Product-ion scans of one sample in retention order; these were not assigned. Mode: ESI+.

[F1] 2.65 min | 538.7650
534.2668  108
461.8940  102
461.7499  115
252.1317  120
245.1334  165
244.1304  999
227.1037  132
155.0819  278
129.1034  118
127.0874  236

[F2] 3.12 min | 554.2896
554.2936  999
494.8842  170
409.2428  170
360.7125  196
244.1405  162
213.1224  160
170.1011  170
157.0994  264
114.8819  162
86.0960  192

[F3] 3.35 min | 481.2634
481.2618  999
391.2289  213
366.2302  162
338.1490  155
279.1366  268
197.1357  160
195.1135  558
182.1242  245
181.1133  190
164.0452  151

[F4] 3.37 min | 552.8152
479.4888  184
413.7430  230
386.0563  169
378.7291  186
329.6947  294
281.1761  384
280.1380  269
279.1361  999
270.1943  316
219.1536  179

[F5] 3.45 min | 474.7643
460.2568  242
405.2874  118
405.2433  240
299.6789  132
279.1371  999
266.1568  170
211.1435  178
187.1499  118
183.1484  129
126.0587  196

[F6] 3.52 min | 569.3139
569.3154  999
427.0047  129
386.7128  113
376.1956  128
367.9672  115
249.1627  117
155.0844  128
153.0193  120
119.0504  111
110.0739  115

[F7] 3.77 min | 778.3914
728.3657  200
679.3427  271
667.3013  241
653.6130  211
504.2506  856
280.1383  249
279.1342  999
259.1223  179
226.1215  235
213.9486  222

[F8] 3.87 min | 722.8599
649.2798  104
583.3033  240
563.7405  85
557.1945  92
510.2222  99
424.2201  97
292.1765  93
230.1579  104
229.1563  999
127.0838  90

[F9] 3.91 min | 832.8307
710.2858  156
682.7708  164
645.5516  161
639.2308  152
634.7786  212
584.2301  164
448.7280  154
245.0767  156
230.1618  152
229.1561  999

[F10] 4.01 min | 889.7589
886.3628  217
859.4093  256
857.4236  188
825.0671  162
632.2892  220
446.2178  188
389.1854  282
354.1917  169
245.1313  459
244.1290  999

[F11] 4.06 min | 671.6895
585.3018  149
584.8089  141
521.8178  147
439.2424  147
438.8665  139
375.1938  141
323.1687  238
264.1431  248
263.1400  999
116.0653  159

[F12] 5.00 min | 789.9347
682.3438  182
650.3513  210
606.5491  210
605.5530  350
532.8648  152
459.2642  156
458.2390  227
230.1564  236
229.1552  999
169.1330  210

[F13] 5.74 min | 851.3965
757.7975  138
465.2236  116
438.2009  291
437.1953  999
395.2498  123
387.1545  142
264.2640  131
262.9247  108
260.1600  116
138.0552  123

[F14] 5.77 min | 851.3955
790.1137  113
644.0327  95
589.1144  95
439.1971  163
437.2669  87
437.1943  999
229.1575  101
187.0847  98
184.0818  90
164.0325  99

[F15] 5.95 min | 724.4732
439.1961  134
438.1964  425
437.1917  999
372.7372  139
337.2832  134
316.1623  122
283.0709  117
187.1090  112
185.0753  177
86.0978  141

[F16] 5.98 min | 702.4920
565.5350  82
437.1966  179
339.2893  91
290.2989  66
289.2962  271
288.2911  999
275.1506  72
201.1304  77
184.0748  125
120.0828  79

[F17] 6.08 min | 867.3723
863.5560  102
605.5411  183
455.1569  129
454.2057  119
454.1696  369
453.1682  999
437.1888  434
432.7164  98
376.9977  106
320.7417  118

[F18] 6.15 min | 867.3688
606.5635  97
605.5469  131
456.1874  85
455.1739  236
454.1736  301
453.1676  999
439.1955  53
437.1911  79
295.0034  54
262.8891  52

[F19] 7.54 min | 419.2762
419.2775  999
286.3047  83
279.1122  144
223.0526  90
215.1491  89
178.1165  80
159.0866  98
149.0570  90
147.0302  94
99.0005  80

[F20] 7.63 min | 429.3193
429.3192  999
326.3298  77
325.3287  146
324.3296  96
297.2811  63
174.1526  64
174.0570  53
126.0432  62
125.0009  50
98.0928  48

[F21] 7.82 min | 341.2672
341.2632  999
296.2994  140
242.0602  164
240.2364  190
184.0710  127
165.1651  129
133.0657  138
129.1011  131
105.0679  153
95.0871  159

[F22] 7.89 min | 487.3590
487.3592  999
381.2515  91
285.0275  78
258.1279  74
191.1522  71
179.0763  76
151.0706  76
136.0608  72
118.0849  69
86.0941  72

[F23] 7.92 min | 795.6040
608.5591  50
607.5576  163
606.5502  289
366.1437  65
265.2563  48
184.0733  999
120.9710  47

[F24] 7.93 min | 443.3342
443.3343  999
270.2368  81
261.1292  134
255.1791  82
231.9525  80
204.1769  76
163.0081  75
140.1112  76
99.0538  80
86.0610  82

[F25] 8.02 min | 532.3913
532.3935  999
331.2977  242
287.9210  221
286.3112  195
278.2558  192
197.0462  204
184.0762  183
163.1504  181
112.0405  192
91.0382  186

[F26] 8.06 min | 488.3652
488.3612  999
486.6630  180
427.2760  169
388.3174  163
177.1283  169
159.0906  197
156.1408  166
147.0783  174
127.0382  217
91.0666  197

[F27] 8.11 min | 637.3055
637.3043  236
582.2446  311
581.2425  999
525.1810  320
393.0896  257
361.2716  167
352.2868  174
337.0265  280
336.3605  174
161.1355  160

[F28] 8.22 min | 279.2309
277.2588  218
223.1106  121
171.0359  117
157.1011  152
149.0253  999
143.0965  125
134.9455  125
121.0299  317
109.0996  132
101.0982  130

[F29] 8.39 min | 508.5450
508.5478  999
284.2932  144
256.2606  262
198.1715  126
184.0734  130
169.0604  137
166.0883  126
138.0561  198
124.9985  149
107.0878  158

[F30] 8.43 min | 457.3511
457.3480  999
454.5067  93
326.3134  106
325.3109  137
227.1428  83
175.1494  163
156.1395  118
137.1319  93
118.0893  100
77.0437  99

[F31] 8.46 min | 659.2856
659.2853  335
528.3025  170
527.3012  153
471.2363  437
415.1776  167
380.2515  148
323.1850  999
267.1241  907
219.1741  156
138.0569  218

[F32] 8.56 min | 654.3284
638.3082  232
637.3069  758
582.2474  412
581.2445  999
527.3015  210
525.1837  247
415.1758  281
323.1881  411
267.1228  563
163.1122  272

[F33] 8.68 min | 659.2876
659.2916  999
640.3225  103
639.3203  131
583.2440  148
582.2762  120
415.1870  170
323.1842  212
267.1244  227
265.2734  103
264.2709  158

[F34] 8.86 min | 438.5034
438.5074  999
436.3967  120
336.1711  107
325.3475  110
257.0848  114
239.9554  125
237.1339  125
181.0634  110
173.1117  104
109.0684  104

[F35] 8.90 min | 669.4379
653.2675  199
631.6265  204
630.6165  344
613.6087  225
366.1404  356
264.2671  447
204.0868  999
186.0788  346
168.0684  473
138.0547  608

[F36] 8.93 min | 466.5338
466.5352  999
448.2401  112
361.2451  100
352.2162  105
243.2459  131
241.1299  117
190.0875  127
184.0762  112
172.0772  96
101.0721  107

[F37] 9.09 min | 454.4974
454.4984  999
452.5175  209
436.4907  136
323.1751  142
298.3217  140
254.2805  230
166.1373  146
135.1180  142
125.0943  248
114.9269  154

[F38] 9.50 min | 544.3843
258.1314  258
226.0819  182
225.0773  999
207.0681  470
189.0568  340
179.0741  294
167.0769  198
156.0663  166
151.0756  230
137.0574  204

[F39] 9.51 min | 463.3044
463.3064  999
417.3050  727
350.2490  803
297.2786  717
291.2872  782
243.2926  793
242.2859  782
128.0642  717
102.0920  739
97.1030  890

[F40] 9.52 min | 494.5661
494.5656  999
492.5555  182
411.3248  127
278.1829  122
258.2815  196
242.2842  159
198.1410  129
131.0849  139
111.0810  122
107.0496  124

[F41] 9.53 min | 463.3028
463.3056  999
420.4207  588
417.3734  644
228.2315  607
212.2421  644
181.1213  644
165.1341  588
148.0851  654
133.0625  644
74.0598  625

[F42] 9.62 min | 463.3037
463.3050  999
351.1675  595
296.3026  240
272.2340  240
244.7613  317
242.2544  515
184.0790  305
141.0535  724
137.1296  248
109.1078  480

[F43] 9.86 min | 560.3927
560.3952  999
558.3704  150
501.3731  174
500.3749  302
448.2669  279
388.2440  201
254.1375  180
239.0892  146
237.1297  138
236.1295  174

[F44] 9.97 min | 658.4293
658.4293  999
599.4132  107
598.4114  178
538.3904  104
486.2813  122
293.1566  106
292.1556  231
274.1458  127
246.1467  145
228.1369  108

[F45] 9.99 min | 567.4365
267.1427  119
266.1413  526
249.1327  465
248.1293  999
230.1219  198
221.1362  162
220.1339  185
203.1275  95
202.1233  458
175.1125  98

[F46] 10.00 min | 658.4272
658.4271  999
598.4097  155
340.1625  139
292.1598  284
274.1412  149
246.1546  294
227.1967  165
192.0768  139
184.1084  151
105.0739  163

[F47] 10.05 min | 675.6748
673.5262  78
538.5210  96
536.5062  101
338.3414  219
321.3262  66
268.3058  68
255.0807  76
209.1176  103
184.0730  999
136.1235  71

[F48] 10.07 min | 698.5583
337.2752  221
309.1350  170
254.0720  244
253.0726  999
252.3105  165
235.0616  230
209.0843  261
207.0646  217
184.0734  774
181.0500  695

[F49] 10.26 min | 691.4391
691.4363  999
689.4919  131
688.4755  197
631.4104  158
551.5173  131
325.1646  223
269.1031  158
251.0908  287
184.0749  936
169.0502  119

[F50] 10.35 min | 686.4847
325.1673  427
308.1519  403
307.1549  308
270.1069  244
269.1039  999
254.0811  232
252.0934  221
251.0920  952
233.0810  500
205.0851  232

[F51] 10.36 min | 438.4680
438.4676  999
399.3153  98
307.2628  116
270.2753  101
237.2198  111
200.1962  103
130.1241  96
124.0891  96
107.0866  166
91.0515  103

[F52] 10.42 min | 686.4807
325.1656  245
308.1483  554
307.1581  226
270.1075  230
269.1032  999
264.2674  172
252.0964  264
251.0931  631
233.0833  352
101.0703  219

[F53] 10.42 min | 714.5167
714.5079  147
577.5153  673
575.5038  290
337.2702  195
265.2495  158
225.0763  273
184.0741  999
179.0769  133
132.1035  335
94.0693  135

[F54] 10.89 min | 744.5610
703.4694  89
606.5582  216
605.5488  309
604.5377  379
603.5357  423
601.5147  102
265.2501  91
184.0750  999
143.1441  87
111.1187  148

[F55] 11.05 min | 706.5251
706.5200  348
704.5596  108
703.5115  240
702.4983  157
607.3915  148
594.4013  115
551.3314  135
205.1098  118
184.0748  999
136.1306  109

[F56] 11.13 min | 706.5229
706.5261  289
704.5109  265
607.3913  156
594.3997  131
551.3446  169
464.2743  158
388.8893  133
313.2743  169
184.0760  999
87.0449  137

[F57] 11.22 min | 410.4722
410.4722  999
391.2253  68
374.3127  63
279.2249  64
218.0855  69
186.2197  106
184.0706  68
124.0868  63
115.0760  82
52.0372  63

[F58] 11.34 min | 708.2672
708.2633  699
706.5309  216
706.4821  163
669.2351  549
668.2382  304
667.2380  999
665.5022  142
378.6672  142
184.0726  235
149.1084  149

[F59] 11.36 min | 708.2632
686.2575  177
685.2488  246
671.2184  115
670.2364  267
669.2396  800
668.2451  734
667.2393  999
651.2020  138
185.0756  118
184.0740  440

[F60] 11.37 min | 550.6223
550.6268  999
548.5715  133
548.4830  132
535.5629  135
534.5652  352
284.2929  191
282.2771  141
270.3203  225
270.2801  155
254.2818  152

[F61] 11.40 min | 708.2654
706.6194  225
669.2396  234
668.2333  494
667.2390  999
663.4370  150
315.0641  152
313.2672  239
185.0753  157
184.0744  487
165.1699  173

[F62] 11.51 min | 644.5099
535.3277  144
254.0712  132
253.0709  296
231.0858  121
214.0778  156
213.0764  999
211.0611  233
193.0461  159
185.0769  140
167.0691  124

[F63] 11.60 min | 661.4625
661.4612  999
659.5070  109
658.4954  113
549.3394  136
291.2417  81
269.1071  84
225.0764  101
208.0723  104
207.0674  83
146.1201  86

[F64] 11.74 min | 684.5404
659.4851  159
455.4187  190
355.2083  248
264.1282  243
226.0775  195
225.0763  999
207.0678  315
197.0929  201
186.9052  162
179.0729  198

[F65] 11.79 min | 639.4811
287.3075  152
264.1199  249
243.0840  254
226.0847  154
225.0759  999
207.0677  624
198.0849  145
180.0749  204
179.0738  314
101.0721  202

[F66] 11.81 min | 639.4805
522.5585  191
271.2803  153
264.2630  258
243.0878  143
226.0818  241
225.0741  999
207.0686  306
179.0703  191
161.0602  166
133.0632  206

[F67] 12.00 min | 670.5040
670.5060  999
668.5163  169
667.3928  153
649.5589  153
558.3669  200
337.2362  135
311.2758  133
274.1824  153
239.0851  241
212.1179  182

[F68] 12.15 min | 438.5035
438.5080  999
319.2992  153
305.2110  160
231.2604  176
214.2255  174
181.1273  148
163.1076  143
148.1219  157
113.0742  181
95.0856  162

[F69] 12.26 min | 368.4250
368.4279  999
325.3264  112
324.3270  266
317.1142  89
287.3111  115
200.1657  93
161.1280  87
149.1322  93
123.1189  84
101.0682  104

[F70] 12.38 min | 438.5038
438.5023  999
436.2220  108
435.1930  68
347.2863  66
283.1781  65
209.0916  78
175.1153  79
172.0771  64
133.1045  73
107.0803  65

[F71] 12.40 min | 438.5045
438.5028  999
389.3322  69
380.2337  98
364.2700  73
287.2737  68
242.2794  78
180.1169  74
156.1357  70
127.0269  82
83.0867  95

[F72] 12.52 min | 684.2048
431.0909  382
429.0879  999
360.0263  417
359.0300  620
357.0671  379
356.0739  466
355.0694  739
341.0196  631
225.0453  333
167.0612  355

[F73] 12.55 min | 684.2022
431.0831  323
429.0892  670
360.0274  379
359.0291  999
356.0717  303
355.0719  704
341.0199  461
299.0628  540
222.0865  281
149.0439  365

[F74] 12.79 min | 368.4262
368.4282  999
325.3313  109
325.2153  114
324.3333  200
310.1934  122
235.2067  122
190.1098  107
123.1146  109
113.0973  114
98.9828  112

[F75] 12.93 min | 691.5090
691.5119  999
689.4916  226
579.3989  156
447.2429  95
369.4441  105
309.2806  93
184.0710  103
161.1303  105
147.0516  102
93.0693  123

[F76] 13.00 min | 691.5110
691.5090  999
689.4940  224
580.4133  154
580.3824  208
577.3678  130
575.4783  118
242.0741  227
185.0757  99
184.0742  193
125.0810  114

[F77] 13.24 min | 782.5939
447.3530  53
361.2712  88
339.2889  61
338.2791  59
335.3592  47
297.0990  56
253.0686  58
185.0751  44
184.0746  999
146.9816  118

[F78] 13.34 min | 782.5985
641.5834  80
601.5270  116
361.2713  74
340.2993  75
339.2884  191
338.2794  80
337.2782  151
307.3030  118
184.0742  999
109.1024  80

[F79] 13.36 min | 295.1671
272.8477  96
253.1384  90
238.1452  93
237.1135  247
214.1145  222
213.1133  999
212.1150  120
173.0879  95
163.1123  101
153.0759  87

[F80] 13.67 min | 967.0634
923.0089  333
922.0101  999
887.4246  164
771.1814  128
767.6911  126
754.6933  124
438.2509  136
381.1240  118
306.7054  138
290.9243  120

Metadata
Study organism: Pseudomonas aeruginosa group
MS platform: maXis
Material: sputum (uncultured)
Dataset: WinCF pH Experiments
Accession: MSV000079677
